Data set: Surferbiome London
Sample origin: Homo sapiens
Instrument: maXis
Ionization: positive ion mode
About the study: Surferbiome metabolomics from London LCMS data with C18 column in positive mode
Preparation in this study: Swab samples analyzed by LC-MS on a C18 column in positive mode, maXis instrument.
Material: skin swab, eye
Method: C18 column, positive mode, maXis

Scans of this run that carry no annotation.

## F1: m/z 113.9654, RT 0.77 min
major, above 50% of base peak: 113.9652
moderate, 10-50%: 90.9506
minor, below 10%: 100.9446,111.0109,109.1397,92.0640,96.0429,92.0258,95.0499,109.9470,110.0199,91.9477,97.9772

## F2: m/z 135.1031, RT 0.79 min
major, above 50% of base peak: 135.1032
moderate, 10-50%: 83.9795,88.0425,107.0730,89.0609,113.0515,97.9970
minor, below 10%: 113.9622

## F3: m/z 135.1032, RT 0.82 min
major, above 50% of base peak: 89.0607,135.1029,86.9121
moderate, 10-50%: 117.0898,88.1152,124.0413,89.8610,89.1089,89.1220

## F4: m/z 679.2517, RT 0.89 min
major, above 50% of base peak: 365.1378
moderate, 10-50%: 337.1044,366.1409,338.1105
minor, below 10%: 367.1419,267.0631,105.0360,243.0966,163.0602,179.1088,336.8206,335.1882,290.1313,365.2217

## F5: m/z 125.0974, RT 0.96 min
major, above 50% of base peak: 125.0970,107.0865
moderate, 10-50%: 94.0179,106.8920,79.0587,81.0113,83.0874,106.0264

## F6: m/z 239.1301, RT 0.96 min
major, above 50% of base peak: 163.0763
moderate, 10-50%: 105.0352,205.1183,118.9450,198.7645,123.0425,203.1066,239.1335,160.9924,175.0748,111.0754,177.0451,86.1004,164.0809

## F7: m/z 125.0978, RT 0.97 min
major, above 50% of base peak: 125.0966
moderate, 10-50%: 107.0884,84.9602,84.0443
minor, below 10%: 121.0354,108.0460,97.0694,107.0482,108.0872,97.1153

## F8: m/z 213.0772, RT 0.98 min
major, above 50% of base peak: 213.0774
moderate, 10-50%: 107.0496,149.0600,195.0686,150.0654,106.0363,169.0852,165.0579,151.0411,196.0676,149.0968,100.0482,125.0995,154.0932

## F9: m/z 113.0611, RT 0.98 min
major, above 50% of base peak: 113.0617
moderate, 10-50%: 85.0655,95.0519,105.9323

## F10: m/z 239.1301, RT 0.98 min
major, above 50% of base peak: 163.0768,105.0341
moderate, 10-50%: 221.0834,239.1272,106.0407,229.0064,137.1027,150.0888,98.9754,179.0716,117.0921,164.0834,130.0999,192.0428

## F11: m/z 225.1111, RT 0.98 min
major, above 50% of base peak: 225.1104
moderate, 10-50%: 209.1527,105.0706,165.0207,214.0844,216.1077,106.0428,142.0579,203.0952,108.9965,207.0567,116.0747,167.0622,166.1282

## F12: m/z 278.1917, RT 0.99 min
major, above 50% of base peak: 278.1928,233.1314
moderate, 10-50%: 262.0742,191.0865,129.0717,125.0995,229.1208,141.0598,216.1223,255.0517,133.0711,215.0774,269.0876,269.3159

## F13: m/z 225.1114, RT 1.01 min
major, above 50% of base peak: 225.1091
moderate, 10-50%: 167.0777,135.0831,173.1391,209.0909,211.1107,208.1383,105.0340,139.0860,209.1139,167.1085,141.9625,143.9651,209.0191

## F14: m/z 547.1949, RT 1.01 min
major, above 50% of base peak: 337.1057
moderate, 10-50%: 338.1078,233.0784,205.0970,407.0523,215.0950,337.1795
minor, below 10%: 365.1331,389.1498,188.0756,336.8145,189.1121,400.1953,299.0671

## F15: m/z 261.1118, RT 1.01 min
major, above 50% of base peak: 261.1145
moderate, 10-50%: 217.0809,209.1542,180.0893,235.1021,208.1463,245.1404,135.0806,76.0426,129.0636,199.1150,205.0007,127.0762,84.0469

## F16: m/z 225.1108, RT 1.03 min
major, above 50% of base peak: 225.1131,127.1153
moderate, 10-50%: 84.0799,99.0474,147.0770,111.0775,119.0903,203.0811,113.0916,109.1024,181.1044,160.9880,210.0578,159.9681

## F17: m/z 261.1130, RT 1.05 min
major, above 50% of base peak: 132.1035,143.1119,86.0967,130.0530,227.1661,152.1071,207.1386
moderate, 10-50%: 208.1423,182.0713,227.1283,244.0894,101.0608,237.0567,105.0319

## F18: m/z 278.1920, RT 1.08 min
major, above 50% of base peak: 278.1928
moderate, 10-50%: 118.0842,179.0894,243.1197,201.0411,117.0707,143.1062,155.0814,157.0949,202.0787,225.1097,83.0530,123.1220,155.1038

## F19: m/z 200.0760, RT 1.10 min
major, above 50% of base peak: 155.0181,183.1049,91.0564,155.0749,141.0906,181.0852,185.0848
moderate, 10-50%: 125.1174,97.0684,165.1689,167.0697,88.1078,107.0503,139.0719

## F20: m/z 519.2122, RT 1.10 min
major, above 50% of base peak: 188.0713
moderate, 10-50%: 205.0986,337.1016,189.0757,399.0906,247.0895,361.1558,146.0638,241.9081,337.1348,282.0889,357.1625,359.1752,295.1371

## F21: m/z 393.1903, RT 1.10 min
major, above 50% of base peak: 233.0785
moderate, 10-50%: 234.0819,188.0721,181.0830,205.0992,330.1778,237.1089,238.0741,147.0746,139.0391,150.0694,118.0881,183.1043,221.0510

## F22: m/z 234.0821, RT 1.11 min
major, above 50% of base peak: 234.0839
moderate, 10-50%: 125.0964,157.0874,152.0753,217.1152,204.0995,199.1027,218.1083,211.0588,111.0420,101.0769,135.0968,217.1728,199.0699

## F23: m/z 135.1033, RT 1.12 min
major, above 50% of base peak: 135.1031
moderate, 10-50%: 89.0626,99.1002,109.0734,89.0245,116.0792,133.0529
minor, below 10%: 80.0552,90.0609,90.9384

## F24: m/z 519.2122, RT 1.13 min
major, above 50% of base peak: 188.0710,205.1001
moderate, 10-50%: 338.1127,337.1078,163.0725,206.1030,201.0665,171.0660,149.0604,199.0253,118.0644,359.1807,365.1297,249.0684

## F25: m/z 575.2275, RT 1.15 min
major, above 50% of base peak: 337.1036,366.1407,365.1381
moderate, 10-50%: 263.0941,338.1089,327.1004,407.0766,435.0965,417.1733,233.0797,437.3052,245.1779,261.1133,235.0961

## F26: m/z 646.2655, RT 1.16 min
major, above 50% of base peak: 149.0613,315.1226,337.1046
moderate, 10-50%: 332.1564,150.0636,482.1079,485.1479,338.1175,504.1472,151.0696,313.0851,329.1637
minor, below 10%: 333.1491,235.0626

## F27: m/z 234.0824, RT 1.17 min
major, above 50% of base peak: 199.0972,234.0829,151.0791,214.0291,164.0135,201.0832,153.0943,139.1164,234.0788,138.0633,231.0535
moderate, 10-50%: 179.0119,205.9865,181.0668

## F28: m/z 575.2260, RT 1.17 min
major, above 50% of base peak: 365.1357,337.1064
moderate, 10-50%: 261.1128,338.1089,231.1865,366.1433,427.1589,216.1457,435.0835,273.0641,155.0311,253.1220,297.1380,206.1007

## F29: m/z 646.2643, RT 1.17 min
major, above 50% of base peak: 149.0614,315.1266
moderate, 10-50%: 337.1073,316.1233,332.1486,350.0749,297.0041,445.0414
minor, below 10%: 167.0390,269.0028,301.1675,424.0545,393.6801,399.1260

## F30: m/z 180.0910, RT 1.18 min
major, above 50% of base peak: 143.1077,126.0529,99.0862,157.0499,167.0442,101.0968,144.1099,109.1065,167.0750,92.0258
moderate, 10-50%: 155.0386,151.0743,172.0917,180.0934
